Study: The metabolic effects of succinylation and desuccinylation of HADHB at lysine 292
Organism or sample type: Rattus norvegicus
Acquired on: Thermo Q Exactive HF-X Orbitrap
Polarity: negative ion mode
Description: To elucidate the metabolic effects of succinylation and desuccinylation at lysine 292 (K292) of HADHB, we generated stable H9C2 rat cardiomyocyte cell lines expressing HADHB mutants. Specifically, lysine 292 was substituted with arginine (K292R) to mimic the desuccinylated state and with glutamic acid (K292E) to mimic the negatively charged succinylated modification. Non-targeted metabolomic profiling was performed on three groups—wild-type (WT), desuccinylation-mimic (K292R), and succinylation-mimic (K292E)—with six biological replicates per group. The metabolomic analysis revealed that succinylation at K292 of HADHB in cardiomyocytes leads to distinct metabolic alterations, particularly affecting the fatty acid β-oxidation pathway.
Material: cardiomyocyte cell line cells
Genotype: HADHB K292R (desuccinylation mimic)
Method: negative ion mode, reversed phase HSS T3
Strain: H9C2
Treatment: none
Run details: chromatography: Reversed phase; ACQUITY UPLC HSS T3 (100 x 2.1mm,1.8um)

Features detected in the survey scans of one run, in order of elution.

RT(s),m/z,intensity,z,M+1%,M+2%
371,176.1439,1.7e6,-,-,-
371,257.0803,1.6e6,-,-,-
371,269.1756,1.5e6,-,-,-
371,249.1494,1.5e6,-,-,-
371,689.5554,9.6e5,-,-,-
371,177.0393,8.1e5,-,-,-
371,283.1546,6.6e5,-,-,-
371,270.2073,6.3e5,-,-,-
371,331.1221,6.2e5,-,-,-
371,789.5467,5.5e5,-,-,-
372,298.1658,5.6e6,1,15,-
372,209.1538,4.3e6,1,16,-
372,225.0507,1.5e6,-,-,-
372,137.0233,1.4e6,-,-,-
372,779.5679,1.1e6,-,-,-
372,205.0711,1.1e6,-,-,-
372,714.5115,9.8e5,-,-,-
372,188.9508,7.7e5,-,-,-
372,255.2169,6.9e5,-,-,-
372,688.4875,6.6e5,-,-,-
372,133.0132,5.9e5,-,-,-
372,119.0387,5.4e5,-,-,-
373,191.1068,5.4e6,-,-,-
373,473.2187,3.5e6,1,44,-
373,789.6193,2.6e6,-,-,-
373,289.0718,2.1e6,-,-,-
373,429.1917,1.9e6,-,-,-
373,112.9982,7.1e5,-,-,-
373,604.3089,6.0e5,-,-,-
373,233.1036,4.3e6,1,14,-
373,293.1237,2.3e6,-,-,-
373,267.1594,2.0e6,-,-,-
373,351.1825,1.1e6,-,-,-
373,787.5974,7.5e5,-,-,-
373,301.2012,6.7e5,-,-,-
373,254.1477,6.4e5,-,-,-
373,98.0237,6.2e5,-,-,-
373,253.2171,6.0e5,-,-,-
374,395.2437,2.9e6,-,-,-
374,867.5949,1.4e6,-,-,-
374,869.6145,1.1e6,-,-,-
374,115.0025,1.1e6,-,-,-
374,75.0077,9.6e5,-,-,-
374,223.1696,8.2e5,-,-,-
374,508.3417,8.0e5,-,-,-
374,461.6816,7.6e5,-,-,-
374,431.2215,7.4e5,-,-,-
374,147.0287,6.7e5,-,-,-
374,91.0209,6.6e5,-,-,-
374,733.5522,5.1e5,-,-,-
375,325.1789,3.9e6,1,17,-
375,339.2183,1.9e6,-,-,-
375,156.9900,1.8e6,-,-,-
375,208.0608,1.6e6,-,-,-
375,739.5398,1.5e6,-,-,-
375,776.5507,1.2e6,-,-,-
375,272.1683,1.1e6,-,-,-
375,95.0240,5.9e5,-,-,-
375,476.2782,5.0e5,-,-,-
376,200.0108,6.7e6,1,9,35
376,219.1388,1.2e6,-,-,-
376,736.5259,1.2e6,-,-,-
376,210.0761,1.1e6,-,-,-
376,129.0374,7.7e5,-,-,-
376,838.5644,7.2e5,-,-,-
376,313.0773,6.1e5,-,-,-
376,301.1592,6.3e6,1,15,-
376,307.1553,5.0e6,-,-,-
376,279.1591,3.1e6,-,-,-
376,582.3747,2.8e6,-,-,-
376,283.1908,2.6e6,1,22,-
376,263.1645,2.0e6,-,-,-
376,253.0748,1.8e6,-,-,-
376,841.5844,1.8e6,-,-,-
376,279.0914,1.6e6,-,-,-
376,235.1338,1.5e6,-,-,-
376,224.1654,1.2e6,-,-,-
376,201.9564,1.0e6,-,-,-
376,117.0546,9.6e5,-,-,-
376,802.5544,9.4e5,-,-,-
376,779.5562,8.9e5,-,-,-
376,141.0910,8.6e5,-,-,-
376,255.1226,7.1e5,-,-,-
376,102.0550,6.9e5,-,-,-
376,530.2891,6.9e5,-,-,-
377,309.1705,5.4e6,1,23,-
377,247.1701,4.5e6,-,-,-
377,373.0439,2.9e6,1,36,-
377,394.3045,2.6e6,-,-,-
377,299.1855,2.0e6,-,-,-
377,269.1399,1.9e6,-,-,-
377,248.0799,1.7e6,-,-,-
377,333.1194,1.6e6,-,-,-
377,546.2816,1.6e6,-,-,-
377,601.3218,1.3e6,-,-,-
377,434.2133,1.2e6,-,-,-
377,743.5389,9.6e5,-,-,-
377,477.3130,8.9e5,-,-,-
377,365.2665,8.9e5,-,-,-
377,203.1434,8.8e5,-,-,-
377,127.0388,8.1e5,-,-,-
377,237.0436,7.3e5,-,-,-
377,297.1708,7.3e5,-,-,-
377,116.9371,6.6e5,-,-,-
377,672.5004,6.4e5,-,-,-
377,157.1146,6.1e5,-,-,-
378,315.2539,6.2e6,1,19,-
378,223.1330,4.9e6,1,13,-
378,456.3355,4.8e6,1,29,-
378,778.5636,2.0e6,-,-,-
378,496.2692,1.8e6,-,-,-
378,209.1181,1.7e6,-,-,-
378,431.2850,1.3e6,-,-,-
378,366.2656,5.5e5,-,-,-
379,243.1952,2.5e6,-,-,-
379,149.0457,6.0e5,-,-,-
379,343.2132,4.7e6,1,22,-
379,301.0161,1.3e6,-,-,-
379,773.5279,1.0e6,-,-,-
379,570.2846,5.8e5,-,-,-
380,375.0225,3.0e6,-,-,-
380,247.0974,1.7e6,-,-,-
380,357.0125,1.7e6,-,-,-
380,378.2413,1.3e6,-,-,-
380,725.5246,1.3e6,-,-,-
380,223.0991,5.5e5,-,-,-
381,465.1678,5.3e6,1,22,30
381,205.0476,2.8e6,-,-,-
381,789.6079,2.6e6,-,-,-
381,281.2487,2.6e6,-,-,-
381,866.5941,2.5e6,-,-,-
381,793.5777,2.3e6,-,-,-
381,429.1921,2.2e6,-,-,-
381,111.0803,2.1e6,-,-,-
381,101.0597,1.8e6,-,-,-
381,219.1023,1.4e6,-,-,-
381,445.1993,1.3e6,-,-,-
381,886.5550,1.1e6,-,-,-
381,698.5156,9.2e5,-,-,-
381,447.0624,8.3e5,-,-,-
381,103.0025,5.5e5,-,-,-
382,804.5745,3.7e6,-,-,-
382,424.2476,3.3e6,-,-,-
382,193.1231,2.8e6,-,-,-
382,843.5942,2.0e6,-,-,-
382,241.0244,1.7e6,-,-,-
382,247.1097,1.4e6,-,-,-
382,125.0961,1.2e6,-,-,-
382,467.0642,1.2e6,-,-,-
382,791.5631,6.9e6,-,-,-
382,844.6094,4.9e6,-,-,-
382,452.2763,4.6e6,1,43,-
382,687.5463,3.6e6,-,-,-
382,737.5377,3.2e6,-,-,-
382,201.1488,2.9e6,-,-,-
382,841.5704,2.2e6,-,-,-
382,778.5519,1.9e6,-,-,-
382,227.2008,1.8e6,-,-,-
382,830.5927,1.6e6,-,-,-
382,824.5738,1.5e6,-,-,-
382,744.5520,1.4e6,-,-,-
382,281.1958,1.1e6,-,-,-
383,242.1443,5.8e6,-,-,-
383,271.1912,4.6e6,1,21,-
383,217.1436,4.5e6,-,-,-
383,220.1627,3.9e6,-,-,-
383,751.5485,3.5e6,-,-,-
383,716.5251,2.6e6,1,56,-
383,159.1349,2.6e6,-,-,-
383,697.4664,2.3e6,-,-,-
383,742.5398,2.1e6,-,-,-
383,243.1604,2.1e6,-,-,-
383,590.3384,2.1e6,-,-,-
383,225.0072,1.9e6,-,-,-
383,318.2720,1.7e6,-,-,-
383,205.1229,1.6e6,-,-,-
383,857.5189,1.6e6,-,-,-
383,481.3129,1.6e6,-,-,-
383,483.2730,1.5e6,-,-,-
383,892.6077,1.4e6,-,-,-
383,171.0269,1.3e6,-,-,-
383,89.0267,1.3e6,-,-,-
383,109.0646,1.2e6,-,-,-
383,124.0393,1.1e6,-,-,-
383,321.1316,9.3e5,-,-,-
383,271.1546,9.2e5,-,-,-
384,265.1441,5.6e6,-,-,-
384,179.1075,2.6e6,-,-,-
384,868.6107,2.6e6,-,-,-
384,370.2067,2.4e6,-,-,-
384,775.5411,2.0e6,-,-,-
384,767.5356,1.7e6,-,-,-
384,794.5481,1.5e6,-,-,-
384,315.0569,9.8e5,-,-,-
384,789.5348,9.4e5,-,-,-
384,84.6202,9.0e5,-,-,-
384,337.1657,8.8e5,-,-,-
385,724.5199,3.3e6,-,-,-
385,765.5404,2.5e6,-,-,-
385,453.0101,2.4e6,-,-,-
385,249.1852,2.1e6,-,-,-
385,233.1172,2.1e6,-,-,-
385,885.5499,1.8e6,-,-,-
385,740.5227,1.6e6,-,-,-
385,834.5255,1.5e6,-,-,-
385,137.0344,1.0e6,-,-,-
385,714.5012,9.8e5,-,-,-
385,236.1045,9.4e5,-,-,-
385,779.5679,8.7e5,-,-,-
385,474.2548,5.0e5,-,-,-
385,842.5968,4.4e6,-,-,-
385,724.5296,3.0e6,1,58,-
385,845.6109,2.4e6,-,-,-
385,181.1224,1.2e6,-,-,-
385,787.5974,9.3e5,-,-,-
385,697.3576,8.1e5,-,-,-
385,769.5019,7.6e5,-,-,-
385,83.1698,6.5e5,-,-,-
386,600.3260,6.7e6,1,33,-
386,194.0816,4.9e6,-,-,-
386,817.5800,4.8e6,-,-,-
386,840.5779,3.8e6,-,-,-
386,353.2335,3.8e6,-,-,-
386,597.3057,3.4e6,1,42,-
386,215.1645,3.3e6,-,-,-
386,242.0814,3.0e6,-,-,-
386,250.1532,2.2e6,-,-,-
386,447.0633,1.8e6,-,-,-
386,788.5355,1.8e6,-,-,-
386,805.5775,1.8e6,-,-,-
386,762.5148,1.7e6,-,-,-
386,361.0440,1.6e6,-,-,-
386,869.6145,1.5e6,-,-,-
386,435.0011,1.5e6,-,-,-
386,636.1502,1.4e6,-,-,-
386,337.1319,1.4e6,-,-,-
386,261.1122,1.4e6,-,-,-
386,365.2665,1.2e6,-,-,-
386,223.2065,9.9e5,-,-,-
386,826.5983,9.7e5,-,-,-
386,118.9684,6.9e5,-,-,-
387,792.5739,5.5e6,-,-,-
387,764.5387,5.1e6,-,-,-
387,638.1446,1.9e6,-,-,-
387,776.5507,1.5e6,-,-,-
387,312.2249,1.5e6,-,-,-
387,725.5246,1.3e6,-,-,-
387,759.5623,1.3e6,-,-,-
387,688.5457,1.3e6,-,-,-
387,290.1751,1.1e6,-,-,-
388,378.2413,1.4e6,-,-,-
388,281.1236,1.1e6,-,-,-
388,92.9269,9.9e5,-,-,-
388,351.2141,7.5e5,-,-,-
388,242.1745,6.9e5,-,-,-
388,752.5436,6.7e5,-,-,-
388,255.1972,5.1e6,-,-,-
388,178.1233,3.1e6,-,-,-
388,380.2791,3.0e6,1,29,-
388,425.0514,2.0e6,-,-,-
388,390.0771,1.5e6,-,-,-
388,721.5028,1.5e6,-,-,-
388,349.2157,1.5e6,-,-,-
388,161.0594,1.0e6,-,-,-
388,234.1488,1.0e6,-,-,-
388,269.2485,6.5e5,-,-,-
388,159.0294,5.4e5,-,-,-
389,167.0194,2.4e6,-,-,-
389,293.1589,2.0e6,-,-,-
389,179.0341,8.9e5,-,-,-
389,225.0613,8.3e5,-,-,-
389,779.5562,8.2e5,-,-,-
389,125.0233,6.1e5,-,-,-
390,101.0232,6.2e6,-,-,-
390,824.5738,1.3e6,-,-,-
390,427.0495,9.3e5,-,-,-
390,527.2998,8.7e5,-,-,-
390,147.0291,7.2e5,-,-,-
390,760.5183,5.9e5,-,-,-
390,237.0588,5.2e5,-,-,-
391,265.1297,1.9e6,-,-,-
391,267.1602,1.6e6,-,-,-
391,253.1805,1.5e6,-,-,-
391,773.5279,1.4e6,-,-,-
391,353.1796,8.2e5,-,-,-
391,604.1893,8.2e5,-,-,-
391,287.2230,6.9e5,-,-,-
391,75.5576,6.8e5,-,-,-
391,343.2844,5.4e5,-,-,-
391,450.2619,5.8e6,1,24,-
391,87.0438,5.3e6,-,-,-
391,327.2173,5.2e6,1,19,-
391,242.2122,4.0e6,-,-,-
391,253.1432,2.8e6,-,-,-
391,400.3413,2.5e6,1,34,-
391,197.0960,2.2e6,-,-,-
391,247.2182,1.7e6,-,-,-
391,181.1590,1.6e6,-,-,-
391,253.2171,1.1e6,-,-,-
391,265.0898,1.1e6,-,-,-
391,408.2517,1.0e6,-,-,-
391,177.0374,9.3e5,-,-,-
391,265.1809,6.1e5,-,-,-
391,75.0077,5.6e5,-,-,-
392,478.2936,6.4e6,1,28,-
392,389.0745,3.7e6,-,-,-
392,526.4818,2.5e6,-,-,-
392,235.1694,2.2e6,-,-,-
392,414.3581,2.1e6,1,34,-
392,528.2811,1.5e6,-,-,-
392,329.2329,1.0e6,-,-,-
392,332.2444,9.9e5,-,-,-
392,886.5550,8.9e5,-,-,-
392,197.1539,8.8e5,-,-,-
392,672.5004,8.8e5,-,-,-
392,852.6069,8.2e5,-,-,-
392,417.3214,8.0e5,-,-,-
392,391.0739,7.1e5,-,-,-
392,339.1979,6.5e5,-,-,-
392,371.0371,6.4e5,-,-,-
392,733.5522,6.1e5,-,-,-
392,341.2329,5.6e5,-,-,-
392,297.2785,5.5e5,-,-,-
393,183.1382,5.5e6,-,-,-
393,225.1486,4.9e6,1,16,-
393,263.1646,3.5e6,1,16,-
393,413.1974,1.9e6,1,34,-
393,315.1744,1.6e6,-,-,-
393,149.0088,1.5e6,-,-,-
393,309.2058,1.4e6,-,-,-
393,281.1888,1.0e6,-,-,-
393,130.0499,8.7e5,-,-,-
393,152.0014,8.2e5,-,-,-
393,858.5172,7.7e5,-,-,-
393,144.9907,6.8e5,-,-,-
393,137.0345,6.2e5,-,-,-
393,229.2132,5.5e5,-,-,-
394,208.0975,2.4e6,-,-,-
394,325.2008,2.0e6,-,-,-
394,297.2424,1.4e6,-,-,-
394,219.1387,1.3e6,-,-,-
394,695.3455,8.7e5,-,-,-
394,883.5305,7.8e5,-,-,-
394,286.1839,5.9e6,-,-,-
394,466.3283,4.8e6,1,29,-
394,523.2876,3.1e6,-,-,-
394,207.1385,1.9e6,-,-,-
394,438.2626,1.8e6,-,-,-
394,257.2115,1.4e6,-,-,-
394,225.0507,1.4e6,-,-,-
394,256.1910,1.3e6,-,-,-
394,307.1228,1.3e6,-,-,-
394,714.5115,1.1e6,-,-,-
394,357.2288,9.2e5,-,-,-
394,326.1094,8.1e5,-,-,-
394,794.5601,8.0e5,-,-,-
395,454.3244,2.9e6,-,-,-
395,540.3288,2.8e6,-,-,-
395,223.1330,1.9e6,-,-,-
395,570.3211,1.8e6,-,-,-
395,888.6273,1.3e6,-,-,-
395,487.2893,1.1e6,-,-,-
395,698.5156,1.0e6,-,-,-
395,301.0165,9.8e5,-,-,-
395,325.2387,9.0e5,-,-,-
395,431.0309,8.9e5,-,-,-
395,299.2220,8.7e5,-,-,-
395,98.8301,7.4e5,-,-,-
395,88.0030,6.8e5,-,-,-
396,235.1341,5.5e6,-,-,-
396,241.1802,4.6e6,-,-,-
396,98.8263,1.1e6,-,-,-
396,249.1851,1.0e6,-,-,-
396,411.1874,6.5e5,-,-,-
397,275.1644,2.8e6,-,-,-
397,287.1869,1.4e6,-,-,-
397,211.0796,1.3e6,-,-,-
397,476.2795,5.3e6,1,34,-
397,457.2577,2.2e6,-,-,-
397,626.3436,2.1e6,-,-,-
397,346.2280,1.5e6,-,-,-
397,125.0683,1.0e6,-,-,-
398,437.2696,4.2e6,-,-,-
398,938.6312,3.0e6,-,-,-
398,832.6524,2.0e6,-,-,-
398,97.0758,2.0e6,-,-,-
398,157.1146,1.2e6,-,-,-
399,109.0872,4.9e6,-,-,-
399,872.6796,4.1e6,-,-,-
399,109.3338,3.7e6,-,-,-
399,109.3384,2.1e6,-,-,-
399,269.1211,1.9e6,-,-,-
399,97.1873,1.7e6,-,-,-
399,377.2007,1.5e6,-,-,-
399,501.3403,1.4e6,-,-,-
399,109.2102,1.2e6,-,-,-
399,109.5851,8.7e5,-,-,-
400,432.3116,5.7e6,-,-,-
400,578.3442,5.0e6,1,34,-
400,433.3160,4.3e6,1,39,-
